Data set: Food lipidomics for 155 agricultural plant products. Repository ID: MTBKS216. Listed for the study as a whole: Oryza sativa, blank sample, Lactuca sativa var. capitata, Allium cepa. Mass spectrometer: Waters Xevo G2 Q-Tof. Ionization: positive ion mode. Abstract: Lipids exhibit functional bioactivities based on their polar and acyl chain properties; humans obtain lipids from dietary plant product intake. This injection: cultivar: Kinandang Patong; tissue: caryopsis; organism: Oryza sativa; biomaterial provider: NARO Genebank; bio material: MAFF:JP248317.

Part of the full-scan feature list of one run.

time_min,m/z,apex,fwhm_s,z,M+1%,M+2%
3.23,381.3510,9.5e2,3,-,-,-
3.23,151.0979,7.1e2,11,-,-,-
3.24,169.0873,1.9e3,58,-,-,-
3.24,304.1728,1.1e3,6,-,-,-
3.24,394.2871,7.6e2,7,-,-,-
3.25,598.4198,1.5e3,4,-,-,-
3.25,229.1410,1.3e3,9,-,-,-
3.25,411.3610,9.3e2,4,-,-,-
3.25,262.1676,8.2e2,4,-,-,-
3.25,182.1919,6.4e2,6,-,-,-
3.25,139.0533,5.9e2,10,-,-,-
3.27,388.3467,1.1e3,7,-,-,-
3.28,425.3757,1.7e3,8,-,-,-
3.28,255.1588,8.3e2,4,-,-,-
3.28,386.2794,7.3e2,6,-,-,-
3.28,262.1619,6.2e2,8,-,-,-
3.28,259.1939,5.9e2,3,-,-,-
3.29,469.4213,1.5e3,3,-,-,-
3.29,213.1127,1.2e3,21,-,-,-
3.29,246.1715,7.2e2,12,-,-,-
3.30,603.4284,1.2e3,5,-,-,-
3.30,280.1604,1.1e3,5,-,-,-
3.30,391.2187,7.6e2,4,-,-,-
3.31,775.5624,1.3e3,5,-,-,-
3.31,260.1505,1.2e3,18,-,-,-
3.31,785.4936,1.1e3,4,-,-,-
3.31,171.1037,9.5e2,6,-,-,-
3.31,253.1400,6.7e2,4,-,-,-
3.31,195.1419,6.0e2,21,-,-,-
3.31,187.0976,5.9e2,9,-,-,-
3.32,255.1615,1.2e3,4,-,-,-
3.32,225.1106,8.4e2,9,-,-,-
3.32,446.3709,5.9e2,8,-,-,-
3.33,185.1185,9.1e2,6,-,-,-
3.33,165.0940,7.4e2,5,-,-,-
3.33,424.3314,6.0e2,8,-,-,-
3.34,396.2964,1.7e3,5,1,44,-
3.34,790.5529,1.3e3,4,-,-,-
3.34,776.5787,1.2e3,10,-,-,-
3.34,405.3021,1.0e3,9,-,-,-
3.34,197.1179,7.5e2,13,-,-,-
3.34,439.3248,7.3e2,4,-,-,-
3.36,207.1602,6.7e2,6,-,-,-
3.37,581.4426,1.6e3,3,-,-,-
3.37,777.5642,8.1e2,5,-,-,-
3.37,113.0601,8.1e2,4,-,-,-
3.37,461.3601,8.1e2,6,-,-,-
3.38,802.5865,1.8e3,13,-,-,-
3.38,261.1462,6.4e2,23,-,-,-
3.38,582.4565,6.3e2,3,-,-,-
3.39,288.1769,1.1e3,12,-,-,-
3.39,211.0970,6.4e2,25,-,-,-
3.39,201.1121,6.1e2,5,-,-,-
3.40,798.5619,1.6e3,11,-,-,-
3.40,613.3829,1.0e3,4,-,-,-
3.41,255.1951,7.9e2,14,-,-,-
3.41,167.1108,6.4e2,12,-,-,-
3.44,383.3975,1.6e3,4,-,-,-
3.46,129.1032,1.0e3,17,-,-,-
3.46,411.3687,9.7e2,8,-,-,-
3.46,155.1097,9.3e2,10,-,-,-
3.46,253.1423,9.3e2,14,-,-,-
3.46,799.5541,8.4e2,7,-,-,-
3.46,666.5270,7.6e2,11,-,-,-
3.46,137.0973,6.4e2,8,-,-,-
3.46,413.3740,6.1e2,12,-,-,-
3.48,601.4236,1.5e3,7,-,-,-
3.48,803.5926,8.5e2,17,-,-,-
3.48,111.0836,7.1e2,9,-,-,-
3.48,244.1570,6.9e2,28,-,-,-
3.48,792.5687,6.9e2,7,-,-,-
3.48,271.1553,5.9e2,12,-,-,-
3.51,427.3615,1.6e3,8,-,-,-
3.51,612.5140,8.9e2,12,-,-,-
3.51,201.1150,8.8e2,12,-,-,-
3.51,213.1486,8.2e2,19,-,-,-
3.51,229.1036,6.8e2,9,-,-,-
3.54,371.3144,1.4e3,16,-,-,-
3.54,477.3644,1.3e3,14,-,-,-
3.54,239.1297,8.6e2,12,-,-,-
3.54,464.3769,6.9e2,16,-,-,-
3.54,197.1158,5.9e2,11,-,-,-
3.56,251.1879,1.5e3,23,-,-,-
3.56,151.0945,1.2e3,14,-,-,-
3.56,702.5096,1.1e3,10,-,-,-
3.56,422.3264,9.3e2,7,-,-,-
3.56,225.1527,6.2e2,6,-,-,-
3.56,818.5816,6.2e2,16,-,-,-
3.56,384.3486,6.1e2,16,-,-,-
3.58,139.0517,9.7e2,15,-,-,-
3.58,450.3512,8.9e2,19,-,-,-
3.58,217.1094,6.3e2,11,-,-,-
3.60,457.2685,1.0e3,7,-,-,-
3.60,269.2530,9.1e2,10,-,-,-
3.61,227.1937,7.1e2,11,-,-,-
3.62,955.6143,1.7e3,4,-,-,-
3.62,193.1449,8.3e2,30,-,-,-
3.62,139.0768,6.1e2,19,-,-,-
3.64,740.5167,1.7e3,4,-,-,-
3.64,339.3227,1.5e3,5,-,-,-
3.64,267.1567,1.4e3,6,-,-,-
3.64,850.5405,9.3e2,6,-,-,-
3.64,237.1730,6.0e2,9,-,-,-
3.66,646.4761,1.9e3,4,1,50,-
3.66,642.5285,1.4e3,7,-,-,-
3.66,225.1133,8.4e2,18,-,-,-
3.66,253.1469,8.1e2,6,-,-,-
3.66,243.1267,7.5e2,7,-,-,-
3.67,171.1011,1.4e3,7,-,-,-
3.67,646.4657,1.0e3,6,-,-,-
3.67,195.1433,7.3e2,8,-,-,-
3.67,237.1640,6.0e2,7,-,-,-
3.69,229.1441,1.6e3,4,-,-,-
3.69,371.3183,1.2e3,13,-,-,-
3.69,609.4625,9.5e2,6,-,-,-
3.69,187.1291,7.1e2,2,-,-,-
3.69,241.1458,6.8e2,15,-,-,-
3.69,204.1231,6.0e2,4,-,-,-
3.70,877.5593,2.0e3,4,-,-,-
3.70,488.3931,1.6e3,5,-,-,-
3.70,728.5239,1.5e3,4,1,58,-
3.70,608.4452,1.4e3,5,-,-,-
3.70,881.5044,9.1e2,5,-,-,-
3.70,686.4628,7.9e2,4,-,-,-
3.70,127.1111,7.0e2,4,-,-,-
3.71,685.4702,1.9e3,4,-,-,-
3.71,678.5119,1.0e3,5,-,-,-
3.71,434.3393,8.4e2,8,-,-,-
3.72,121.1255,1.1e3,6,-,-,-
3.72,205.0835,1.0e3,29,-,-,-
3.72,274.1612,9.6e2,7,-,-,-
3.72,195.1377,9.5e2,16,-,-,-
3.72,201.1173,6.8e2,5,-,-,-
3.72,141.0888,6.4e2,7,-,-,-
3.72,425.3768,6.0e2,6,-,-,-
3.73,531.2403,1.5e3,2,-,-,-
3.74,463.3788,1.1e3,5,-,-,-
3.74,205.1235,8.3e2,4,-,-,-
3.74,103.1114,8.0e2,15,-,-,-
3.74,449.3452,7.3e2,4,-,-,-
3.74,237.1807,6.0e2,6,-,-,-
3.74,223.1393,6.0e2,4,-,-,-
3.75,440.4034,1.0e3,3,-,-,-
3.75,255.1632,1.0e3,12,-,-,-
3.75,223.1357,9.8e2,15,-,-,-
3.75,165.0925,8.2e2,7,-,-,-
3.75,213.1461,7.5e2,17,-,-,-
3.75,288.1818,7.3e2,22,-,-,-
3.76,421.3839,1.4e3,4,1,26,-
3.76,717.5293,1.2e3,4,-,-,-
3.76,139.0470,1.1e3,6,-,-,-
3.76,427.3677,1.0e3,4,-,-,-
3.76,680.5095,9.7e2,5,-,-,-
3.76,215.1327,7.0e2,8,-,-,-
3.76,197.1184,6.8e2,27,-,-,-
3.76,754.5427,6.6e2,4,-,-,-
3.77,157.0868,1.0e3,31,-,-,-
3.77,193.1446,9.5e2,3,-,-,-
3.77,705.5329,9.4e2,4,-,-,-
3.77,151.0987,9.0e2,9,-,-,-
3.77,413.2726,6.5e2,7,-,-,-
3.78,338.3459,1.5e3,4,-,-,-
3.78,185.1166,9.4e2,24,-,-,-
3.78,413.3588,8.7e2,10,-,-,-
3.78,285.1729,6.5e2,4,-,-,-
3.78,245.1436,6.5e2,6,-,-,-
3.78,181.1187,6.4e2,4,-,-,-
3.78,429.2362,6.2e2,10,-,-,-
3.79,776.5713,7.8e2,5,-,-,-
3.79,393.2885,7.6e2,16,-,-,-
3.80,655.5003,1.1e3,3,-,-,-
3.80,229.1431,1.0e3,20,-,-,-
3.80,615.4408,1.0e3,8,-,-,-
3.80,199.0987,7.0e2,26,-,-,-
3.81,958.6434,1.0e3,3,-,-,-
3.81,803.5948,9.1e2,8,-,-,-
3.83,651.5491,1.4e3,8,-,-,-
3.83,743.5399,1.2e3,6,-,-,-
3.83,267.1516,9.4e2,8,-,-,-
3.83,115.0774,7.7e2,15,-,-,-
3.83,179.1082,7.2e2,23,-,-,-
3.83,244.1600,7.1e2,13,-,-,-
3.83,445.3622,6.6e2,8,-,-,-
3.83,269.1783,5.9e2,9,-,-,-
3.85,615.4755,1.6e3,5,-,-,-
3.85,433.3109,6.6e2,9,-,-,-
3.85,445.3705,6.2e2,11,-,-,-
3.85,271.1576,6.1e2,12,-,-,-
3.88,153.0914,7.2e2,12,-,-,-
3.88,223.0992,6.1e2,12,-,-,-
3.91,251.1856,1.4e3,12,-,-,-
3.91,288.1856,1.2e3,10,-,-,-
3.91,486.4442,1.1e3,7,-,-,-
3.91,260.1498,1.1e3,10,-,-,-
3.91,209.1212,1.0e3,13,-,-,-
3.91,114.0933,8.8e2,10,-,-,-
3.93,171.1499,1.6e3,33,-,-,-
3.93,747.5138,1.3e3,8,-,-,-
3.93,812.5487,1.2e3,8,-,-,-
3.93,229.1474,9.9e2,17,-,-,-
